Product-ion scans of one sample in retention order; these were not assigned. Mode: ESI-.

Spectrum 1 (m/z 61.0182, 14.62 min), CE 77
Peak: 60.9932, Intensity: 7; Peak: 61.0182, Intensity: 999

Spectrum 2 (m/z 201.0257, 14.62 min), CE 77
Peak: 55.5074, Intensity: 54; Peak: 59.0139, Intensity: 999; Peak: 75.4028, Intensity: 64; Peak: 84.9153, Intensity: 63
Peak: 96.5390, Intensity: 61; Peak: 152.4278, Intensity: 71

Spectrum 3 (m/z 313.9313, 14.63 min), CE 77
Peak: 58.2133, Intensity: 168; Peak: 61.9884, Intensity: 999; Peak: 66.2947, Intensity: 163; Peak: 77.6412, Intensity: 163
Peak: 121.0347, Intensity: 164

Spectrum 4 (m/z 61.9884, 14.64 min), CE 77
Peak: 45.9935, Intensity: 65; Peak: 61.9885, Intensity: 999

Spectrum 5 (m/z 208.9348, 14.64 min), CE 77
Peak: 47.4961, Intensity: 301; Peak: 151.1191, Intensity: 999

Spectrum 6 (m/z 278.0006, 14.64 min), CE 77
Peak: 50.4419, Intensity: 522; Peak: 61.9884, Intensity: 999; Peak: 64.4779, Intensity: 606; Peak: 92.9816, Intensity: 550

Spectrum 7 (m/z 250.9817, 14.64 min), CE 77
Peak: 51.1507, Intensity: 994; Peak: 51.2012, Intensity: 852; Peak: 74.3478, Intensity: 883; Peak: 111.9776, Intensity: 951
Peak: 151.7765, Intensity: 999

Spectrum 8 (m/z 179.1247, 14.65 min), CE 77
Peak: 96.9699, Intensity: 33; Peak: 107.0323, Intensity: 29; Peak: 136.0997, Intensity: 999; Peak: 143.1178, Intensity: 30
Peak: 179.1256, Intensity: 56

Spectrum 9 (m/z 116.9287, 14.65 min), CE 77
Peak: 55.0348, Intensity: 31; Peak: 73.0296, Intensity: 221; Peak: 99.0091, Intensity: 33; Peak: 99.9260, Intensity: 385
Peak: 116.9288, Intensity: 999

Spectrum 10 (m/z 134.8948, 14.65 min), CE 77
Peak: 99.9262, Intensity: 179; Peak: 108.9077, Intensity: 44; Peak: 117.0086, Intensity: 67; Peak: 134.8949, Intensity: 999

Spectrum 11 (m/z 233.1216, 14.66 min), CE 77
Peak: 76.9700, Intensity: 61; Peak: 86.1085, Intensity: 47; Peak: 136.9368, Intensity: 73; Peak: 150.0625, Intensity: 43
Peak: 151.1186, Intensity: 999; Peak: 153.9574, Intensity: 62; Peak: 154.9480, Intensity: 134; Peak: 199.1333, Intensity: 53
Peak: 214.9143, Intensity: 733

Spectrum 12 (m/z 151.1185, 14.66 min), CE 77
Peak: 46.0017, Intensity: 6; Peak: 102.0944, Intensity: 13; Peak: 104.1099, Intensity: 9; Peak: 151.1187, Intensity: 999

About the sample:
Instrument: Thermo Orbitrap Exploris 240
Run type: pooled QC
This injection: material: Bacterial cells
Title: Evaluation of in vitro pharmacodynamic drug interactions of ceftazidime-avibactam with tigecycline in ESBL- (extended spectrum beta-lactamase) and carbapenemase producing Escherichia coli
